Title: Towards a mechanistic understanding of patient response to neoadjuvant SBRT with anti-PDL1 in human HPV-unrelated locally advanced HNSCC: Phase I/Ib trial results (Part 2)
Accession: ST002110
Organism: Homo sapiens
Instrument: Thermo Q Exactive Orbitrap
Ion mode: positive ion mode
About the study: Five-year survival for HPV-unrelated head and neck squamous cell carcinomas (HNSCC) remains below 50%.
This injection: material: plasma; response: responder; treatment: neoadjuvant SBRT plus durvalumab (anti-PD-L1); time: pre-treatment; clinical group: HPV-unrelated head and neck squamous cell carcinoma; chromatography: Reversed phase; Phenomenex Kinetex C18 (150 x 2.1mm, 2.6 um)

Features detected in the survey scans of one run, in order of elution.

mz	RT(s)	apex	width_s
729.590	137	1.0e4	4
102.074	137	9.8e3	4
186.009	138	2.6e4	5
171.943	138	5.7e4	13
173.941	138	2.9e4	13
637.318	138	2.0e5	1
632.363	138	1.4e5	1
660.394	138	2.1e4	1
188.007	138	1.1e4	4
148.987	140	2.1e4	12
84.081	140	2.4e5	1
81.045	140	2.1e5	1
113.071	140	1.8e5	2
84.064	140	1.5e5	1
106.957	140	3.3e4	11
97.076	140	3.1e4	1
145.030	140	2.5e4	10
148.981	140	2.0e4	10
80.049	140	2.0e4	2
145.022	140	2.0e4	9
145.127	140	1.8e4	10
131.956	140	1.8e4	13
147.021	140	1.3e4	3
144.924	140	1.2e4	4
281.164	140	8.6e3	3
90.977	142	5.1e4	12
132.003	142	1.9e4	12
284.330	142	1.5e4	1
145.040	142	1.3e4	7
145.024	142	1.2e4	6
726.559	142	7.4e3	3
104.107	142	2.0e4	3
79.990	142	6.7e3	4
106.950	143	8.0e3	4
502.291	143	1.4e4	4
701.557	143	1.0e4	3
524.275	143	5.7e3	2
802.534	143	5.4e3	3
112.020	144	4.6e3	4
665.350	145	1.3e5	2
660.395	145	7.9e4	2
144.934	145	1.3e4	8
145.030	145	1.2e4	6
147.029	145	7.2e3	3
352.357	146	3.6e4	4
833.585	146	2.1e4	4
327.250	146	1.5e4	2
144.838	146	1.3e4	9
844.488	146	8.1e3	6
305.268	146	7.4e3	2
768.587	146	6.9e3	3
787.662	146	5.9e3	2
503.295	146	5.5e3	2
804.550	147	5.7e4	13
807.571	147	4.1e4	13
493.277	147	1.4e4	2
136.112	147	1.4e4	4
796.582	147	1.2e4	3
766.572	147	8.8e3	6
829.553	147	7.5e3	4
113.017	147	7.0e3	3
256.299	147	5.7e3	5
140.068	147	5.5e3	11
753.557	147	4.7e3	4
769.558	147	4.6e3	10
742.571	147	4.4e3	4
524.370	147	4.5e4	12
307.274	147	3.3e4	2
846.486	148	1.7e4	3
546.352	148	1.1e4	5
782.060	149	4.4e3	4
807.067	149	4.0e3	21
542.322	150	3.9e3	5
338.341	150	2.8e5	3
478.292	150	2.9e4	6
744.552	150	5.6e3	4
144.934	150	5.4e3	8
145.020	150	5.2e3	5
226.951	150	3.8e3	9
832.582	150	2.5e4	13
500.273	150	1.1e4	4
821.492	150	4.6e3	5
795.066	150	4.3e3	6
228.232	150	4.2e3	4
81.045	151	7.7e4	2
113.071	151	6.3e4	2
104.107	151	1.4e4	3
80.049	151	1.3e4	10
139.915	151	1.1e4	1
148.987	151	7.9e3	5
163.133	151	7.7e3	49
158.964	151	7.1e3	13
845.492	151	4.4e3	2
162.907	151	4.3e3	5
112.519	151	4.1e3	3
106.951	151	3.9e3	5
862.508	151	3.5e3	11
764.522	151	2.9e3	9
360.362	151	2.9e3	9
254.247	151	2.8e3	4
526.377	151	2.3e3	5
848.522	151	2.2e3	5
145.035	152	4.1e3	9
90.072	152	3.8e3	10
501.278	152	2.9e3	5
102.947	152	2.2e3	5
112.021	152	5.7e3	7
783.572	153	1.2e5	30
856.580	153	6.9e3	15
797.083	153	4.3e3	9
281.247	153	3.8e3	8
81.045	154	9.2e4	2
140.082	154	5.9e4	2
548.300	154	1.2e4	2
759.635	154	1.1e4	8
795.573	154	8.9e3	30
468.307	154	6.8e3	2
794.060	154	6.2e3	6
770.566	154	5.7e3	4
132.035	154	5.0e3	2
783.068	154	4.9e3	9
84.044	154	4.1e3	3
497.342	154	4.1e3	7
375.214	154	3.6e3	4
690.562	154	3.3e3	7
522.355	154	3.0e3	19
821.528	154	2.4e3	3
839.513	154	2.1e3	5
120.102	154	2.0e3	12
531.273	154	6.3e3	2
819.572	154	2.7e3	7
145.029	155	2.9e3	4
112.021	155	4.5e3	5
568.339	155	2.7e3	3
144.923	155	2.1e3	5
104.107	156	1.3e4	3
512.415	156	7.3e3	5
113.017	156	6.0e3	6
556.441	156	3.5e3	3
771.068	156	2.8e3	4
280.263	156	1.8e4	2
796.075	156	5.8e3	6
158.986	156	3.5e3	17
140.996	156	3.5e3	23
745.591	156	3.1e3	10
636.758	156	2.3e3	3
723.540	156	2.2e3	4
407.748	156	1.9e3	6
781.555	157	5.2e4	31
336.325	157	2.1e4	2
518.322	157	8.2e3	6
468.389	157	7.9e3	7
376.318	157	7.2e3	2
424.362	157	7.0e3	3
706.588	157	4.7e3	5
429.318	157	4.3e3	3
140.904	157	3.3e3	6
510.354	157	2.7e3	5
753.557	157	2.4e3	4
890.537	157	2.4e3	6
216.923	157	2.3e3	11
419.747	157	2.3e3	4
85.067	157	1.8e3	4
791.574	157	1.8e3	4
123.941	158	3.0e3	4
106.951	158	2.8e3	5
747.572	158	2.2e3	20
254.248	158	2.0e3	4
81.045	159	6.4e4	2
111.522	159	8.9e3	23
110.071	159	8.0e3	3
374.303	159	6.7e3	3
840.520	159	4.7e3	10
326.378	159	2.8e3	11
747.607	159	2.1e3	4
352.320	159	1.4e4	3
324.326	159	4.7e3	4
368.388	160	9.6e3	5
102.067	160	7.7e3	2
380.337	160	7.0e3	2
424.362	160	6.0e3	2
228.232	160	4.0e3	2
385.292	160	3.7e3	3
336.310	160	3.4e3	6
250.177	160	2.6e3	6
815.692	160	2.0e3	5
100.011	160	1.7e3	3
341.266	160	5.6e3	6
182.018	160	2.9e3	31
133.033	160	2.6e3	7
137.096	160	2.0e3	5
216.986	160	2.0e3	13
130.086	160	1.8e3	5
550.628	160	1.8e3	3
139.050	160	1.8e3	4
182.154	161	1.7e3	7
566.321	161	3.1e3	4
743.575	161	2.9e3	3
400.764	161	2.6e3	10
135.066	161	2.4e3	6
116.143	161	2.2e3	8
401.264	161	2.2e3	12
151.131	161	2.0e3	4
369.392	161	2.0e3	4
227.015	161	1.9e3	11
778.535	161	1.7e3	3
544.339	162	1.3e4	4
104.107	162	1.2e4	3
795.608	162	7.4e3	15
821.528	162	2.4e3	15
753.053	162	2.2e3	4
568.339	162	1.3e4	4
793.052	162	3.8e3	8
483.408	162	3.4e3	11
429.372	162	1.6e3	6
248.170	162	1.6e3	12
195.993	162	1.6e3	4
112.018	163	3.6e4	18
254.247	163	2.4e3	8
252.174	163	2.3e3	17
702.535	163	1.8e3	3
774.593	163	1.8e3	5
268.263	163	1.7e3	4
89.115	163	1.2e3	9
131.533	164	6.1e4	44
102.091	164	3.0e4	18
132.531	164	2.4e4	40
394.352	164	1.8e4	8
84.057	164	1.3e4	7
377.326	164	5.3e3	8
152.047	164	5.1e3	5
590.321	164	3.6e3	4
106.001	164	1.8e3	7
186.986	164	1.6e3	3
226.012	164	1.9e4	62
98.961	164	2.8e3	12
333.299	165	5.3e3	7
835.664	165	4.0e3	9
182.022	165	3.6e3	23
690.562	165	3.0e3	13
91.505	165	3.0e3	14
125.000	165	2.5e3	32
798.596	165	2.1e3	15
181.014	165	2.7e4	77
215.983	165	2.1e4	37
350.326	165	1.2e4	9
399.308	165	1.1e4	9
526.431	165	8.7e3	8
228.007	165	7.9e3	37
570.457	165	6.9e3	4
614.484	165	3.5e3	3
444.337	165	3.2e3	8
153.044	165	2.5e3	5
531.386	165	2.3e3	8
85.067	165	2.3e3	5
142.986	165	1.4e3	5
175.954	166	6.0e3	13
631.803	166	5.1e3	14
727.569	166	3.7e3	11
311.255	166	2.5e3	9
179.933	166	2.2e3	8
184.018	166	1.7e3	8
81.045	166	6.8e4	2
140.082	166	4.4e4	3
99.055	166	2.5e4	7
95.060	166	2.3e4	2
355.281	166	1.4e4	9
216.981	166	1.4e4	35
110.071	166	8.0e3	2
152.082	166	6.8e3	6
697.525	166	4.6e3	14
151.097	166	3.0e3	5
188.978	166	2.2e3	22
720.590	166	2.2e3	5
102.055	166	2.1e3	4
116.071	166	1.8e3	10
111.020	167	8.7e4	48
185.983	167	1.8e4	72
482.405	167	1.4e4	7
438.378	167	1.4e4	9
732.606	167	1.1e4	8
443.334	167	9.3e3	8
157.988	167	6.4e3	34
414.300	167	6.3e3	2
395.356	167	5.9e3	7
746.568	167	5.3e3	9
476.274	167	4.2e3	7
497.343	167	3.2e3	10
773.653	167	3.1e3	9
771.572	167	3.1e3	20
183.020	167	2.8e3	10
184.069	167	2.7e3	9
114.017	167	2.0e3	7
130.095	167	1.5e3	8
130.522	167	1.3e3	4
184.985	167	3.3e4	77
454.292	167	1.8e4	6
227.010	167	7.8e3	25
814.627	167	5.4e3	14
199.015	167	4.4e3	26
178.991	167	4.3e3	12
487.360	167	3.5e3	6
857.584	167	3.3e3	11
864.520	167	2.6e3	6
818.566	167	2.5e3	13
419.748	167	2.1e3	10
421.352	167	2.1e3	6
788.669	167	1.9e3	20
258.980	167	1.7e3	5
223.988	168	3.1e4	24
468.308	168	2.3e4	5
725.556	168	2.3e4	29
337.167	168	6.1e3	3
742.572	168	5.5e3	19
770.602	168	4.7e3	10
816.587	168	3.7e3	28
751.573	168	3.1e3	12
483.364	168	2.6e3	6
178.949	168	2.1e3	18
142.991	168	2.0e3	5
504.341	168	2.0e3	3
184.112	168	2.0e3	8
766.060	168	1.9e3	3
208.020	168	1.8e3	11
133.063	168	1.8e3	4
728.555	168	1.7e3	5
729.590	168	1.4e4	14
132.035	168	8.0e3	18
490.290	168	5.8e3	5
784.077	168	4.9e3	4
754.060	168	3.3e3	4
742.537	168	2.7e3	10
756.077	168	1.9e3	8
79.021	168	1.9e3	8
722.554	168	1.7e3	3
176.952	169	5.3e3	14
502.290	169	5.0e3	5
210.128	169	4.9e3	35
85.076	169	3.5e3	5
107.070	169	3.1e3	8
143.959	169	1.1e3	8
784.584	169	1.2e5	17
480.308	169	1.8e4	5
813.682	169	1.6e4	14
785.650	169	1.4e4	11
207.017	169	1.3e4	44
140.986	169	1.3e4	73
174.957	169	1.2e4	32
217.979	169	1.1e4	38
759.636	169	8.3e3	15
838.509	169	6.4e3	8
209.013	169	5.7e3	44
218.978	169	4.8e3	19
820.525	169	4.0e3	22
796.618	169	3.9e3	10
840.521	169	3.6e3	2
112.519	169	3.4e3	4
195.993	169	2.8e3	12
299.110	169	2.2e3	3
185.007	169	1.8e3	7
793.590	169	1.7e3	2
182.962	169	1.6e3	5
758.569	170	3.8e5	14
786.600	170	2.2e5	14
760.584	170	2.1e5	17
810.600	170	1.2e5	17
703.574	170	1.2e5	14
780.551	170	9.2e4	18
808.583	170	8.5e4	15
139.988	170	7.1e4	63
81.045	170	6.4e4	3
834.599	170	3.2e4	17
141.983	170	2.4e4	60
675.543	170	2.4e4	15
731.605	170	2.4e4	14
811.665	170	2.0e4	14
794.605	170	1.5e4	17
768.589	170	1.5e4	12
754.535	170	1.4e4	33
354.336	170	1.2e4	3
830.566	170	1.1e4	25
184.073	170	1.1e4	14
156.991	170	9.7e3	38
98.071	170	9.6e3	2
772.585	170	9.6e3	15
796.525	170	9.3e3	6
796.582	170	8.8e3	11
172.976	170	7.3e3	26
482.360	170	6.7e3	12
752.557	170	6.5e3	14
792.552	170	6.2e3	14
793.558	170	6.0e3	10
689.559	170	5.6e3	17
799.668	170	5.0e3	14
798.538	170	4.7e3	8
746.604	170	4.4e3	23
376.318	170	3.9e3	3
700.571	170	3.7e3	5
614.777	170	3.6e3	26
824.555	170	3.5e3	14
